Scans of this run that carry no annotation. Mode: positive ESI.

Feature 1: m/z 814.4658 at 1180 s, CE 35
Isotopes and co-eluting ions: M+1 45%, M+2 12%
{"mz": [796.526, 754.407, 652.360, 634.405, 592.486, 574.405],
 "RelativeIntensity": [2, 100, 3, 4, 6, 9]}

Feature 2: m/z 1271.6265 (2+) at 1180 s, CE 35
{"mz": [1253.540, 1211.533, 1210.637, 1091.424, 1049.500, 1048.427, 1031.499, 1030.455, 593.440, 592.416],
 "RelativeIntensity": [3, 100, 60, 3, 9, 5, 5, 4, 3, 5]}

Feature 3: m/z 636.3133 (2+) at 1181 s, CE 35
{"mz": [721.232, 618.197, 576.457, 575.388, 543.869, 484.236, 466.351, 398.257, 352.287, 221.088],
 "RelativeIntensity": [18, 100, 89, 48, 39, 19, 41, 22, 21, 29]}

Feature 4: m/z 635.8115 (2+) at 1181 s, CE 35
{"mz": [780.571, 618.379, 617.325, 600.167, 575.412, 482.162, 465.257, 423.256, 396.704, 221.218],
 "RelativeIntensity": [23, 37, 90, 31, 100, 34, 24, 35, 41, 52]}

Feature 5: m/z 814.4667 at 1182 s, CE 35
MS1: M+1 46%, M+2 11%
{"mz": [754.399, 652.450, 634.334, 592.391, 574.449],
 "RelativeIntensity": [100, 3, 4, 7, 9]}

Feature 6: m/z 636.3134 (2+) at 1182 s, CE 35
{"mz": [860.607, 713.931, 710.068, 618.250, 586.185, 576.489, 575.443, 499.279, 398.313, 397.439],
 "RelativeIntensity": [18, 15, 17, 65, 26, 100, 25, 19, 23, 19]}

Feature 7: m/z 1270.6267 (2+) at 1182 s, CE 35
{"mz": [1252.645, 1210.526, 1108.455, 1090.374, 1048.475, 1030.543, 754.534, 592.454],
 "RelativeIntensity": [3, 100, 2, 3, 9, 5, 4, 5]}

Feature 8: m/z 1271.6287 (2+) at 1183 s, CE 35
{"mz": [1253.562, 1211.491, 1210.444, 1049.469, 1048.455, 1031.507, 1030.484, 755.573, 593.518, 592.424],
 "RelativeIntensity": [3, 100, 50, 8, 5, 5, 4, 3, 3, 5]}

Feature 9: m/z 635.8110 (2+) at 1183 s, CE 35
{"mz": [617.436, 604.375, 603.386, 591.166, 576.523, 575.440, 423.303, 415.266, 396.953, 221.061],
 "RelativeIntensity": [100, 28, 36, 26, 54, 87, 51, 37, 38, 41]}

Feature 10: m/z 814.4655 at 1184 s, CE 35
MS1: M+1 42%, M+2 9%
{"mz": [796.379, 754.411, 652.344, 634.424, 592.423, 574.368],
 "RelativeIntensity": [2, 100, 3, 4, 7, 8]}

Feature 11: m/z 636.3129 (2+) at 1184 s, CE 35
{"mz": [888.277, 617.993, 592.651, 591.926, 586.516, 576.308, 544.507, 489.308, 474.129, 221.105],
 "RelativeIntensity": [90, 47, 25, 35, 30, 100, 26, 28, 56, 27]}

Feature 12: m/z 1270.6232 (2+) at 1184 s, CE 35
{"mz": [1252.535, 1210.417, 1108.471, 1090.539, 1048.583, 1030.461, 754.332, 592.393],
 "RelativeIntensity": [4, 100, 3, 3, 9, 5, 4, 4]}

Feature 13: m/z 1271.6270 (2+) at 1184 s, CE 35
{"mz": [1253.478, 1211.487, 1210.485, 1049.448, 1048.434, 1031.516, 1030.644, 754.479, 593.468, 592.463],
 "RelativeIntensity": [3, 100, 37, 8, 5, 6, 4, 2, 3, 3]}

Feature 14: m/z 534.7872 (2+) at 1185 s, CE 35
{"mz": [594.365, 517.230, 516.427, 480.381, 432.326, 409.537, 387.277, 295.066, 286.294, 268.345],
 "RelativeIntensity": [74, 17, 27, 19, 21, 16, 100, 22, 70, 20]}

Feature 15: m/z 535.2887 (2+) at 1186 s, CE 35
{"mz": [1032.684, 595.399, 594.349, 526.862, 489.408, 469.588, 388.844, 363.685, 358.203, 268.844],
 "RelativeIntensity": [38, 14, 34, 22, 14, 21, 21, 100, 19, 13]}

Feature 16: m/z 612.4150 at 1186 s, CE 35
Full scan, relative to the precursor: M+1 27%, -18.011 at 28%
{"mz": [594.308, 580.329, 451.330, 450.205, 449.308, 448.269, 432.359, 400.269, 399.326, 398.294],
 "RelativeIntensity": [54, 48, 100, 72, 44, 19, 32, 60, 84, 68]}

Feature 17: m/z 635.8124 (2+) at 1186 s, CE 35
{"mz": [617.328, 603.445, 575.679, 473.956, 423.267, 415.158, 397.319, 394.437, 365.229, 221.190],
 "RelativeIntensity": [98, 40, 47, 29, 30, 42, 73, 33, 29, 100]}

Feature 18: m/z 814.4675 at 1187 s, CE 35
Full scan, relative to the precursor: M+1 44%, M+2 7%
{"mz": [754.382, 652.434, 634.402, 592.393, 574.398],
 "RelativeIntensity": [100, 3, 3, 8, 9]}

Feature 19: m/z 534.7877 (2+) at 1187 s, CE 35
{"mz": [911.316, 801.286, 736.361, 594.358, 576.514, 517.038, 468.480, 459.592, 387.306, 268.380],
 "RelativeIntensity": [34, 58, 81, 73, 35, 58, 80, 36, 100, 89]}

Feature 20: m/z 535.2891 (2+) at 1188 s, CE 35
{"mz": [1032.508, 736.452, 671.478, 576.114, 519.415, 469.558, 457.466, 388.810, 363.709, 310.522],
 "RelativeIntensity": [100, 61, 15, 16, 27, 53, 35, 37, 60, 16]}

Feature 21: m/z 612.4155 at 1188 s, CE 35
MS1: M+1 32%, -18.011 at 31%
{"mz": [580.141, 451.270, 450.355, 449.283, 448.347, 400.331, 399.245, 398.276, 196.045, 195.084],
 "RelativeIntensity": [52, 100, 78, 44, 15, 66, 85, 47, 15, 20]}

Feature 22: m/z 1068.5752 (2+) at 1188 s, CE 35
{"mz": [1050.472, 1040.698, 1032.564, 432.504],
 "RelativeIntensity": [100, 6, 33, 2]}

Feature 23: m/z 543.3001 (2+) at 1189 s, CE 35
{"mz": [528.593, 525.185, 514.234, 476.610, 473.103, 456.457, 406.139, 389.219, 381.273, 367.563],
 "RelativeIntensity": [41, 66, 39, 100, 28, 52, 64, 37, 42, 57]}

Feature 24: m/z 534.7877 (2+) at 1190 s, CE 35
{"mz": [736.244, 594.414, 517.203, 516.316, 456.779, 387.221, 353.236, 295.099, 286.074, 268.396],
 "RelativeIntensity": [21, 100, 12, 20, 18, 77, 11, 16, 21, 26]}

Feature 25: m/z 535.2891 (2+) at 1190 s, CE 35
{"mz": [1032.377, 736.838, 606.945, 595.494, 594.440, 521.275, 498.898, 469.666, 388.613, 363.730],
 "RelativeIntensity": [100, 45, 86, 70, 37, 46, 31, 84, 32, 81]}

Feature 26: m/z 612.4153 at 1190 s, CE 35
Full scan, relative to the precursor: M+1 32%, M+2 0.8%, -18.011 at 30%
{"mz": [594.369, 580.365, 451.358, 450.253, 449.381, 438.255, 432.240, 400.328, 399.302, 398.366],
 "RelativeIntensity": [98, 51, 100, 79, 38, 20, 36, 62, 57, 65]}

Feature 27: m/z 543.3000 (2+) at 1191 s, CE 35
{"mz": [698.778, 534.157, 525.227, 519.405, 506.942, 461.565, 457.517, 432.855, 429.765, 381.410],
 "RelativeIntensity": [25, 100, 26, 31, 23, 33, 48, 29, 24, 36]}

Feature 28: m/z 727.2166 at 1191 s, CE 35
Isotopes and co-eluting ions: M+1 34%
{"mz": [709.404, 708.476, 594.849, 580.949, 449.027, 432.850, 431.053, 419.067, 329.120, 287.157],
 "RelativeIntensity": [6, 9, 17, 11, 17, 4, 2, 8, 4, 100]}

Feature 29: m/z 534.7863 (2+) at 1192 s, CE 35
{"mz": [594.260, 517.323, 516.365, 387.233, 372.159, 369.107, 308.065, 294.110, 284.239, 268.273],
 "RelativeIntensity": [35, 26, 26, 100, 13, 20, 39, 18, 13, 35]}

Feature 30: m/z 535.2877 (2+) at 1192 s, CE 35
{"mz": [736.191, 595.278, 594.401, 517.112, 481.504, 414.844, 388.406, 387.504, 373.337, 268.237],
 "RelativeIntensity": [32, 36, 30, 61, 33, 45, 34, 50, 100, 31]}

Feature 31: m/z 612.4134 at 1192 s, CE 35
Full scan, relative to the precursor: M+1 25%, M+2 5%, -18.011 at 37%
{"mz": [594.356, 580.229, 451.222, 450.266, 449.269, 432.317, 400.274, 399.225, 398.320, 288.308],
 "RelativeIntensity": [67, 25, 54, 72, 18, 100, 47, 29, 35, 31]}

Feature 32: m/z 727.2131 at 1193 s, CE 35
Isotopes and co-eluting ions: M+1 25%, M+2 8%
{"mz": [709.497, 708.460, 594.931, 581.052, 449.062, 432.770, 431.232, 419.241, 329.131, 287.105],
 "RelativeIntensity": [5, 17, 21, 10, 17, 8, 4, 10, 4, 100]}

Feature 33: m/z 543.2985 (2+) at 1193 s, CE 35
{"mz": [891.612, 534.837, 533.942, 525.090, 519.419, 499.713, 476.929, 457.999, 457.149, 414.329],
 "RelativeIntensity": [13, 10, 100, 46, 12, 7, 7, 17, 42, 10]}

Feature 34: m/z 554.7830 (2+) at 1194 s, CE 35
{"mz": [691.423, 632.731, 575.914, 538.321, 536.437, 534.439, 533.112, 509.053, 471.870, 398.743],
 "RelativeIntensity": [49, 20, 21, 27, 100, 57, 36, 32, 23, 22]}

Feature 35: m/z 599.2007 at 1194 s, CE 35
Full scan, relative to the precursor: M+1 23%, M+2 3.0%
{"mz": [580.958, 563.103, 545.083, 527.174, 515.061, 485.194, 478.998, 461.164, 431.190],
 "RelativeIntensity": [100, 95, 11, 9, 3, 5, 6, 15, 3]}

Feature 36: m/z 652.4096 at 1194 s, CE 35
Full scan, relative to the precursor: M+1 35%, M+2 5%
{"mz": [634.212, 605.190, 592.365, 574.380, 557.278, 490.398, 472.347, 430.342, 412.428],
 "RelativeIntensity": [52, 9, 100, 24, 2, 3, 3, 6, 8]}

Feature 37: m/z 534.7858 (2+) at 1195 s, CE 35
{"mz": [594.478, 517.129, 515.962, 469.068, 387.191, 372.336, 369.124, 354.164, 308.260, 294.108],
 "RelativeIntensity": [15, 15, 12, 7, 100, 7, 16, 7, 13, 10]}

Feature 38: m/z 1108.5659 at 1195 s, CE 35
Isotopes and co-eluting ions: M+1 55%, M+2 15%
{"mz": [1090.374, 1072.631, 1048.438, 1030.501, 946.537, 928.472, 886.386, 868.492, 605.289, 443.199],
 "RelativeIntensity": [96, 3, 100, 3, 3, 3, 5, 4, 3, 3]}

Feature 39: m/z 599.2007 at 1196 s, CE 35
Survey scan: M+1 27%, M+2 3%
{"mz": [581.017, 563.114, 545.099, 527.214, 515.109, 485.193, 478.952, 461.053],
 "RelativeIntensity": [100, 98, 10, 10, 4, 4, 6, 14]}

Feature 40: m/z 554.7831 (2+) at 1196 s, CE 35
{"mz": [747.913, 692.005, 690.696, 633.169, 575.721, 542.805, 536.279, 532.950, 510.783, 462.603],
 "RelativeIntensity": [40, 78, 90, 81, 42, 95, 99, 100, 53, 56]}

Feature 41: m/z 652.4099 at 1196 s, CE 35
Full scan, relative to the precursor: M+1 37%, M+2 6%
{"mz": [634.256, 605.223, 592.383, 574.345, 557.283, 472.241, 430.449, 412.310],
 "RelativeIntensity": [59, 11, 100, 24, 3, 3, 6, 7]}

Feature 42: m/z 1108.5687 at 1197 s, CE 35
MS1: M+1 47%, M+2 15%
{"mz": [1090.431, 1072.548, 1048.500, 1030.305, 946.508, 928.285, 886.354, 868.472],
 "RelativeIntensity": [75, 4, 100, 2, 3, 3, 10, 9]}

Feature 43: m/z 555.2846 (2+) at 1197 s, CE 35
{"mz": [694.371, 545.919, 543.007, 538.101, 452.124, 394.559, 393.157, 383.068, 379.321, 319.140],
 "RelativeIntensity": [16, 12, 28, 100, 39, 16, 17, 15, 24, 14]}

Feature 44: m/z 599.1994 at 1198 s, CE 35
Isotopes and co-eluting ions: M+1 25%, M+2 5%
{"mz": [581.016, 563.057, 545.022, 527.123, 514.957, 485.149, 478.928, 461.109],
 "RelativeIntensity": [94, 100, 10, 10, 4, 5, 6, 15]}

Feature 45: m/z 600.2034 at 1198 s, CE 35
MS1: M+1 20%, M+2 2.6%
{"mz": [582.020, 564.041, 546.161, 528.247, 516.066, 498.175, 485.956, 480.072, 462.102],
 "RelativeIntensity": [100, 83, 6, 9, 7, 2, 3, 6, 9]}

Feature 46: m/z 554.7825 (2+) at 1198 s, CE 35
{"mz": [691.080, 682.767, 633.777, 632.711, 631.687, 545.159, 543.131, 538.321, 536.336, 533.947],
 "RelativeIntensity": [100, 38, 32, 48, 37, 92, 46, 36, 57, 38]}

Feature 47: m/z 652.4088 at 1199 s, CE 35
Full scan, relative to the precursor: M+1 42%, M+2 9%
{"mz": [634.208, 605.256, 592.478, 574.398, 490.208, 472.348, 430.387, 412.286],
 "RelativeIntensity": [21, 3, 100, 10, 3, 5, 5, 5]}

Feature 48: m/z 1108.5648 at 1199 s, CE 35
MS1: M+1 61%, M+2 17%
{"mz": [1090.424, 1048.428, 928.407, 886.363, 868.518],
 "RelativeIntensity": [23, 100, 4, 5, 6]}

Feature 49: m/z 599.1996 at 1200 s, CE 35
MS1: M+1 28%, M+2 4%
{"mz": [580.986, 563.083, 545.048, 527.093, 515.056, 485.117, 479.031, 461.209],
 "RelativeIntensity": [100, 99, 9, 10, 5, 5, 5, 17]}

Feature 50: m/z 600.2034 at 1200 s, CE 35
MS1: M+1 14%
{"mz": [582.051, 564.173, 546.060, 528.211, 515.838, 480.032, 461.925, 371.852],
 "RelativeIntensity": [100, 96, 7, 16, 2, 7, 12, 2]}

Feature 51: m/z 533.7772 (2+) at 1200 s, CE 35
{"mz": [516.245, 515.297, 497.863, 474.602, 466.296, 401.273, 387.210, 369.211, 293.991, 284.159],
 "RelativeIntensity": [17, 6, 16, 6, 9, 7, 100, 18, 35, 16]}

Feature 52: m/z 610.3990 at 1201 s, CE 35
{"mz": [592.430, 578.409, 449.305, 448.252, 435.327, 398.304, 397.245],
 "RelativeIntensity": [100, 3, 8, 4, 2, 7, 4]}

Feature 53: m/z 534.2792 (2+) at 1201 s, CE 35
{"mz": [1030.554, 516.130, 475.472, 459.109, 387.205, 369.218, 341.322, 312.173, 294.171, 284.135],
 "RelativeIntensity": [2, 16, 3, 6, 100, 26, 7, 4, 15, 9]}

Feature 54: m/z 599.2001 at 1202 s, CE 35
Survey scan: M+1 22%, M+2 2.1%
{"mz": [580.965, 563.096, 544.968, 527.101, 514.917, 485.115, 478.972, 461.092],
 "RelativeIntensity": [98, 100, 10, 8, 4, 6, 6, 16]}

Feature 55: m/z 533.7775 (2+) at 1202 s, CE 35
{"mz": [525.028, 516.197, 498.392, 474.626, 466.478, 387.204, 369.201, 341.327, 294.171, 283.981],
 "RelativeIntensity": [6, 15, 7, 7, 8, 100, 16, 12, 17, 14]}

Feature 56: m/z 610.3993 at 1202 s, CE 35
{"mz": [592.419, 578.266, 449.206, 448.205, 435.274, 398.251, 397.245, 195.063],
 "RelativeIntensity": [100, 5, 17, 14, 2, 18, 11, 3]}

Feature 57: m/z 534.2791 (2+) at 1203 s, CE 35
{"mz": [516.142, 453.082, 387.158, 369.407, 368.787, 341.229, 308.235, 294.198, 284.148, 266.316],
 "RelativeIntensity": [14, 4, 100, 11, 4, 8, 3, 13, 9, 4]}

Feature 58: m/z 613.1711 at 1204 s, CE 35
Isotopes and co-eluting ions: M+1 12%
{"mz": [595.356, 594.414, 467.145, 466.106, 464.938, 449.168, 448.202, 305.038, 304.103, 303.060],
 "RelativeIntensity": [7, 11, 32, 14, 8, 5, 12, 86, 76, 100]}

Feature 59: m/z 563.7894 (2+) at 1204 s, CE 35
{"mz": [545.118, 534.234, 527.112, 514.713, 497.214, 485.004, 449.163, 431.075, 401.293, 302.845],
 "RelativeIntensity": [100, 79, 64, 17, 20, 43, 31, 47, 26, 21]}

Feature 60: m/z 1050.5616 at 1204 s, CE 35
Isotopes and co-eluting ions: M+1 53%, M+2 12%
{"mz": [1032.481, 594.443, 576.410, 432.382, 414.399],
 "RelativeIntensity": [100, 3, 7, 4, 8]}

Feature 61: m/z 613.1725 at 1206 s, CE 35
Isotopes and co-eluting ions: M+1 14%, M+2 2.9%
{"mz": [467.049, 466.151, 465.181, 450.749, 449.307, 448.259, 432.232, 305.148, 304.090, 303.062],
 "RelativeIntensity": [41, 12, 12, 5, 4, 7, 2, 100, 85, 99]}

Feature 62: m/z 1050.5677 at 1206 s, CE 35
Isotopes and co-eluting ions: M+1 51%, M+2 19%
{"mz": [1032.460, 594.328, 576.390, 432.438, 414.408],
 "RelativeIntensity": [100, 3, 6, 4, 7]}

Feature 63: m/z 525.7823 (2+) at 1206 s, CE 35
{"mz": [508.124, 507.500, 465.422, 463.211, 446.874, 445.265, 352.292, 327.091, 295.247, 231.363],
 "RelativeIntensity": [39, 70, 66, 48, 63, 11, 100, 59, 23, 30]}

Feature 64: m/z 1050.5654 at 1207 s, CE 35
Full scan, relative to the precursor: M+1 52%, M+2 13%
{"mz": [1032.473, 900.504, 594.310, 576.437, 432.325, 414.326],
 "RelativeIntensity": [100, 2, 4, 6, 6, 10]}

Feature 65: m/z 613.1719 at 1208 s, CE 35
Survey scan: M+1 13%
{"mz": [467.116, 466.106, 464.962, 450.992, 449.163, 448.289, 346.958, 305.089, 304.152, 303.136],
 "RelativeIntensity": [28, 8, 7, 3, 3, 5, 2, 91, 84, 100]}

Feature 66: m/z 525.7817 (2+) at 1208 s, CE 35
{"mz": [511.163, 498.301, 475.409, 410.241, 404.893, 367.470, 364.294],
 "RelativeIntensity": [53, 39, 100, 26, 23, 25, 27]}

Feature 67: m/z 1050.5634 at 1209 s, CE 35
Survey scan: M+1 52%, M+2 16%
{"mz": [1032.401, 594.324, 576.539, 435.316, 432.352, 414.381],
 "RelativeIntensity": [100, 11, 5, 3, 25, 14]}

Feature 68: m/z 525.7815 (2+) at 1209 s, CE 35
{"mz": [626.438, 509.000, 506.956, 493.451, 476.911, 364.206, 363.338, 354.739, 277.324, 241.386],
 "RelativeIntensity": [53, 39, 100, 73, 55, 46, 50, 36, 37, 50]}

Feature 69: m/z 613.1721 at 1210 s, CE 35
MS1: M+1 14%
{"mz": [467.022, 466.055, 464.986, 451.063, 449.305, 448.281, 432.276, 305.066, 304.054, 303.062],
 "RelativeIntensity": [35, 13, 7, 4, 4, 5, 3, 89, 77, 100]}

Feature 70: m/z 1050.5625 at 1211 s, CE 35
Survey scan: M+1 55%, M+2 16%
{"mz": [1032.421, 918.342, 900.485, 888.393, 756.398, 594.311, 576.378, 435.176, 432.420, 414.367],
 "RelativeIntensity": [100, 5, 3, 5, 3, 30, 10, 7, 67, 38]}

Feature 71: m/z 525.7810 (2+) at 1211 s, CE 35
{"mz": [507.830, 507.120, 489.261, 470.920, 466.042, 453.275, 344.165, 277.064, 259.134, 241.130],
 "RelativeIntensity": [26, 52, 49, 20, 47, 20, 18, 93, 100, 53]}

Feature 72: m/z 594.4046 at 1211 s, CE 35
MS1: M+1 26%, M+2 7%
{"mz": [577.194, 576.389, 575.768, 435.204, 432.343, 414.319, 273.128, 255.283],
 "RelativeIntensity": [6, 100, 13, 5, 6, 4, 7, 23]}

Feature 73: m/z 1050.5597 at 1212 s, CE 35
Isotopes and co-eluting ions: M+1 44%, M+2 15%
{"mz": [1032.516, 1014.401, 918.238, 888.414, 756.355, 594.267, 576.274, 435.221, 432.418, 414.475],
 "RelativeIntensity": [100, 5, 17, 7, 8, 36, 13, 9, 68, 29]}

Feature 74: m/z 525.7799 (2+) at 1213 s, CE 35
{"mz": [861.781, 508.241, 507.035, 488.903, 363.979, 344.164, 277.210, 259.146, 241.159, 223.111],
 "RelativeIntensity": [16, 52, 56, 25, 25, 48, 73, 100, 38, 18]}

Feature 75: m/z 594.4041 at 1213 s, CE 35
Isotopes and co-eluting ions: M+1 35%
{"mz": [577.275, 576.358, 447.107, 435.260, 432.350, 414.372, 255.287],
 "RelativeIntensity": [5, 100, 3, 4, 5, 3, 12]}

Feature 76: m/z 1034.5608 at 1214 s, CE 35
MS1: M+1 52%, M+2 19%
{"mz": [1017.574, 1016.487, 902.600, 872.552, 578.435, 416.385, 398.329],
 "RelativeIntensity": [4, 100, 14, 3, 2, 4, 4]}

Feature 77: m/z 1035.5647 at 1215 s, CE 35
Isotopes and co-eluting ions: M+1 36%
{"mz": [1017.512, 903.538, 873.526, 416.394],
 "RelativeIntensity": [100, 12, 2, 2]}

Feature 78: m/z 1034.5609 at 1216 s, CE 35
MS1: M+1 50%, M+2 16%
{"mz": [1017.549, 1016.499, 902.545, 872.490, 578.481, 416.368, 398.459],
 "RelativeIntensity": [4, 100, 15, 2, 2, 5, 4]}

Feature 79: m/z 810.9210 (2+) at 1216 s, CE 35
{"mz": [1165.504, 1164.494, 793.081, 788.553, 787.845, 737.472, 736.590, 722.541, 680.031, 665.823],
 "RelativeIntensity": [9, 15, 7, 9, 8, 9, 100, 10, 45, 8]}

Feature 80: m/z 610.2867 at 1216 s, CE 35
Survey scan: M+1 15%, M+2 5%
{"mz": [592.307, 578.149, 449.296, 448.229, 437.219, 398.257, 397.300, 369.174, 366.182, 195.141],
 "RelativeIntensity": [14, 39, 99, 51, 14, 100, 48, 9, 14, 12]}

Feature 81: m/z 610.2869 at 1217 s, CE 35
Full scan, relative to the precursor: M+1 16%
{"mz": [592.275, 578.376, 449.240, 448.275, 437.282, 398.268, 397.244, 369.329, 366.233, 195.057],
 "RelativeIntensity": [12, 31, 87, 40, 11, 100, 40, 10, 12, 10]}

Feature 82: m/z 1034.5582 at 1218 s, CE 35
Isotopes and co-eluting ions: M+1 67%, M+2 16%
{"mz": [1017.638, 1016.513, 902.507, 872.588, 578.389, 416.449, 398.451],
 "RelativeIntensity": [3, 100, 12, 3, 2, 3, 3]}

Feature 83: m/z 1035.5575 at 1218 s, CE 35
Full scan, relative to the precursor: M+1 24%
{"mz": [1017.538, 903.634, 902.571, 873.554, 399.397],
 "RelativeIntensity": [100, 14, 2, 3, 2]}

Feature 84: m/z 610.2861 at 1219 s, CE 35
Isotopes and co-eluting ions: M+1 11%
{"mz": [592.338, 578.410, 449.218, 448.167, 437.190, 398.243, 397.255, 369.325, 366.257, 195.117],
 "RelativeIntensity": [11, 31, 100, 41, 13, 99, 44, 10, 12, 14]}

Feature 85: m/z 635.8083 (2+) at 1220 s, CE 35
{"mz": [618.229, 617.254, 603.500, 576.382, 575.479, 574.782, 474.136, 415.285, 397.240, 221.030],
 "RelativeIntensity": [36, 15, 11, 36, 100, 19, 16, 26, 27, 18]}

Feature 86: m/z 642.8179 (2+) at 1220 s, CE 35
{"mz": [625.254, 624.176, 615.378, 614.232, 610.331, 597.963, 431.313, 430.268, 429.186, 398.370],
 "RelativeIntensity": [100, 32, 31, 69, 24, 19, 23, 90, 19, 20]}

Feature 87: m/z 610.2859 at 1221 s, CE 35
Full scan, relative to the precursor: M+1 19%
{"mz": [592.357, 578.285, 449.205, 448.164, 437.214, 398.229, 397.240, 369.290, 366.261, 195.033],
 "RelativeIntensity": [9, 37, 100, 48, 12, 94, 45, 10, 11, 14]}

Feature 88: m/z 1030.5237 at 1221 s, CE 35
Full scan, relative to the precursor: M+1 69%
{"mz": [1013.619, 1012.491, 899.481, 898.459, 869.489, 868.467, 736.487, 574.405, 412.386, 394.341],
 "RelativeIntensity": [5, 25, 21, 100, 9, 40, 7, 24, 17, 13]}

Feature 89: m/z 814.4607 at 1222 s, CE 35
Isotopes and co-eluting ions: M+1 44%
{"mz": [796.409, 754.411, 736.430, 652.355, 634.377, 592.461, 574.459],
 "RelativeIntensity": [2, 100, 3, 3, 4, 6, 9]}

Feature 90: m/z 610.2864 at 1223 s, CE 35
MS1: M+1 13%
{"mz": [578.273, 449.229, 448.234, 437.263, 398.277, 397.280, 369.249, 366.204, 365.204, 195.155],
 "RelativeIntensity": [36, 94, 47, 12, 100, 49, 8, 14, 8, 13]}

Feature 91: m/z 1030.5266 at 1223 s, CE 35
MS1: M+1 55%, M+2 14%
{"mz": [1013.564, 1012.497, 899.401, 898.485, 869.590, 868.468, 736.580, 574.411, 412.352, 394.445],
 "RelativeIntensity": [7, 22, 19, 100, 8, 42, 7, 32, 20, 16]}

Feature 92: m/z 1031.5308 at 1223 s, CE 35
{"mz": [1013.525, 900.578, 899.532, 898.815, 869.561, 737.478, 575.368, 574.364, 413.439, 395.385],
 "RelativeIntensity": [30, 35, 100, 24, 46, 9, 18, 11, 13, 11]}

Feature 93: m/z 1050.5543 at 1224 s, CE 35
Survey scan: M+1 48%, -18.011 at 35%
{"mz": [1033.449, 1032.472, 1014.480, 918.363, 900.632, 888.578, 756.480, 594.534, 432.426, 414.264],
 "RelativeIntensity": [3, 100, 2, 7, 4, 5, 7, 8, 4, 9]}

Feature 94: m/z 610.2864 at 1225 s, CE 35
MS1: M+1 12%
{"mz": [592.368, 578.379, 449.201, 448.201, 437.132, 398.201, 397.206, 369.199, 366.219, 195.048],
 "RelativeIntensity": [9, 28, 100, 45, 11, 95, 45, 9, 12, 14]}

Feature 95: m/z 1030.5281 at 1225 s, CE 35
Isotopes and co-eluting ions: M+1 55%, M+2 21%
{"mz": [1013.432, 1012.513, 899.404, 898.469, 869.562, 868.476, 736.370, 574.341, 412.301, 394.334],
 "RelativeIntensity": [10, 28, 22, 100, 8, 48, 9, 33, 17, 14]}

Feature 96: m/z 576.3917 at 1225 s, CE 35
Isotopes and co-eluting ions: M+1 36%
{"mz": [559.450, 558.393, 414.495, 396.459, 253.286],
 "RelativeIntensity": [4, 100, 3, 2, 8]}

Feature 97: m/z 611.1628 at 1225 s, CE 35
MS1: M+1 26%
{"mz": [578.266, 450.205, 449.207, 448.199, 437.213, 399.303, 398.239, 397.248, 366.246, 195.064],
 "RelativeIntensity": [32, 16, 93, 42, 13, 14, 100, 39, 10, 14]}

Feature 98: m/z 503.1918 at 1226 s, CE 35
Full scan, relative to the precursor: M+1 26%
{"mz": [484.973, 341.218, 323.145, 311.168, 291.165, 279.298, 217.127, 187.205, 175.102, 161.176],
 "RelativeIntensity": [8, 21, 100, 44, 10, 2, 4, 2, 9, 11]}

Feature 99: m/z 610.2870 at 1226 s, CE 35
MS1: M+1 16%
{"mz": [592.409, 578.166, 449.215, 448.235, 437.182, 398.255, 397.248, 369.354, 366.204, 195.111],
 "RelativeIntensity": [9, 36, 95, 36, 15, 100, 40, 8, 11, 15]}

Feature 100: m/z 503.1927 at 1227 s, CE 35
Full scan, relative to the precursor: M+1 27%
{"mz": [485.135, 341.026, 323.195, 311.188, 291.132, 217.120, 187.138, 179.124, 175.159, 161.102],
 "RelativeIntensity": [9, 21, 100, 45, 10, 6, 4, 5, 12, 12]}

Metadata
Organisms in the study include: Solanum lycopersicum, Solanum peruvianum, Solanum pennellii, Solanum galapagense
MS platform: LTQ-FT (Thermo Fisher Scientific)
Sample: tissue: fruit; organism: Solanum galapagense; cultivar: LA1408
Study: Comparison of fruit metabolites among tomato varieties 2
